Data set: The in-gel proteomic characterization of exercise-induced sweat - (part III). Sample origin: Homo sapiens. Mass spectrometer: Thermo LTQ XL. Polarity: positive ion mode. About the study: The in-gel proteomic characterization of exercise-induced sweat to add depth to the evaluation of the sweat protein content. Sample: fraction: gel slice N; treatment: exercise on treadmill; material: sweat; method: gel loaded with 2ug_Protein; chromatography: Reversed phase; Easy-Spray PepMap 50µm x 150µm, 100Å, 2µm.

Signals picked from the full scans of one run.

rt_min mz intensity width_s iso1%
7.85 442.906 5.7e3 128 -
7.97 490.891 1.0e4 265 -
7.97 448.903 7.6e3 250 -
7.97 965.842 6.8e3 90 -
7.97 636.864 5.1e3 38 -
8.10 597.921 7.2e3 196 -
8.10 1072.904 4.7e3 53 -
8.22 410.914 9.7e3 212 -
8.22 1088.771 7.9e3 90 -
8.22 1144.792 6.7e3 83 -
8.22 884.837 6.5e3 45 -
8.22 1095.870 6.0e3 45 -
8.22 1077.858 5.9e3 60 -
8.22 506.906 5.5e3 45 -
8.22 390.977 5.2e3 68 -
8.22 1063.846 4.3e3 38 -
8.22 676.847 3.2e3 45 -
8.35 408.917 1.2e4 250 -
8.35 478.865 8.1e3 242 -
8.35 951.812 6.2e3 53 -
8.35 737.899 5.4e3 144 -
8.35 1353.804 4.9e3 106 -
8.35 374.924 4.8e3 38 -
8.35 656.839 4.8e3 98 -
8.35 506.944 4.7e3 144 -
8.35 658.933 4.6e3 68 -
8.35 642.883 4.0e3 53 -
8.47 946.794 1.3e4 68 -
8.47 560.920 1.2e4 220 -
8.47 1505.778 6.1e3 60 -
8.47 616.878 5.2e3 205 -
8.47 550.878 4.7e3 98 -
8.47 830.828 4.1e3 60 -
8.60 370.952 8.9e3 235 -
8.60 786.944 6.1e3 113 -
8.60 496.928 6.0e3 197 -
8.60 1498.826 5.4e3 68 -
8.60 673.885 4.9e3 68 -
8.60 813.859 4.6e3 53 -
8.60 688.961 4.2e3 83 -
